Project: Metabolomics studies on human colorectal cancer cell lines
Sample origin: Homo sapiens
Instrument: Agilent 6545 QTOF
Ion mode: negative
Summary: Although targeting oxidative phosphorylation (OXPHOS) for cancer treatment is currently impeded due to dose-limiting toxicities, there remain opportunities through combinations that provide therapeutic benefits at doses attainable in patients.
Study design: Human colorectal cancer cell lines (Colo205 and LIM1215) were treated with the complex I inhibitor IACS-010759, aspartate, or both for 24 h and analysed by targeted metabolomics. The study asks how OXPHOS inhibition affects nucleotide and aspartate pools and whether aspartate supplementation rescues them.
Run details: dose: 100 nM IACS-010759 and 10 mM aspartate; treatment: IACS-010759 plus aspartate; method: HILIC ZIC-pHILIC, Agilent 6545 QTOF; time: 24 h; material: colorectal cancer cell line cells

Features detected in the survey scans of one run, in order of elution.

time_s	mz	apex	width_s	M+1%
431	156.997	2.5e3	3	-
431	514.671	2.4e3	5	92
431	327.144	2.2e3	3	-
431	113.061	2.1e3	13	-
431	185.082	2.0e3	3	-
432	694.342	1.0e4	5	38
432	394.161	6.8e3	4	-
432	174.023	6.7e3	5	-
432	125.004	5.6e3	3	-
432	158.082	5.3e3	3	-
432	275.104	4.1e3	3	-
432	174.039	3.8e3	4	-
432	192.083	3.6e3	3	-
432	84.046	2.9e3	5	-
432	216.123	2.9e3	4	-
432	269.139	2.8e3	4	-
432	265.143	2.6e3	3	-
432	158.097	2.4e3	3	-
432	130.034	2.4e3	3	-
432	314.170	2.3e3	3	-
432	85.004	2.1e3	3	-
432	301.127	2.0e3	3	-
432	565.261	3.2e3	7	-
433	251.104	7.8e3	14	-
433	251.124	3.7e3	7	-
433	850.393	2.0e3	14	-
434	594.988	2.1e3	5	-
434	603.985	2.6e3	5	-
436	120.053	5.3e3	11	-
436	444.996	3.2e3	7	-
437	471.966	2.6e3	11	-
440	247.455	3.8e3	9	-
441	184.062	2.0e3	18	-
442	560.899	8.8e3	9	-
442	342.026	2.3e3	18	-
444	248.024	4.1e3	11	-
444	255.107	2.8e3	25	-
444	258.940	2.2e3	22	-
445	171.040	2.0e3	16	-
446	233.039	2.3e3	17	-
450	444.996	3.2e3	7	-
450	436.110	2.6e3	10	-
451	544.991	2.8e3	6	-
451	339.222	2.2e3	10	-
453	494.994	3.0e3	8	-
455	137.035	4.2e3	22	-
455	137.050	2.4e3	16	-
455	297.173	2.0e3	5	-
455	120.053	5.1e3	6	-
456	250.977	2.7e3	24	-
456	172.975	2.1e3	22	-
457	469.944	3.0e3	229	-
457	80.966	2.5e3	18	-
458	352.098	5.3e3	3	-
458	81.046	2.0e3	14	-
459	177.023	3.3e3	18	-
459	394.997	3.6e3	26	-
460	471.966	3.2e3	16	-
461	134.006	6.5e3	18	-
461	379.932	2.1e3	62	-
463	188.052	3.5e3	37	-
463	220.936	2.6e3	68	-
463	192.049	2.1e3	8	-
463	165.000	2.1e3	18	-
463	494.995	2.6e3	5	-
463	331.001	2.2e3	22	-
464	560.899	8.2e3	11	-
465	188.035	6.6e3	53	-
465	112.028	3.5e3	37	-
466	325.205	4.3e3	50	-
466	166.069	2.1e3	9	-
467	250.975	2.3e3	6	-
467	150.056	2.4e3	15	-
469	168.066	1.0e4	20	-
469	112.015	6.5e3	69	-
469	168.082	5.6e3	18	-
469	444.996	3.2e3	16	-
469	339.221	2.7e3	8	-
469	373.082	2.9e3	94	-
470	544.992	3.0e3	4	-
472	560.899	8.5e3	11	-
472	247.459	4.1e3	5	-
472	418.097	3.9e3	4	-
472	187.109	2.6e3	39	-
476	198.971	2.5e3	91	-
476	108.020	2.0e3	45	-
480	247.453	3.8e3	7	-
481	435.107	1.0e4	5	-
482	416.111	3.7e3	11	-
483	250.978	3.1e3	22	-
483	280.903	2.0e3	119	-
484	352.097	6.4e3	23	-
484	544.991	3.0e3	6	-
485	444.996	3.6e3	17	-
486	255.252	2.7e3	64	-
486	293.196	2.3e3	28	-
489	434.099	4.7e3	153	-
490	938.004	3.3e3	712	-
490	326.030	2.8e3	104	-
492	416.111	3.5e3	8	-
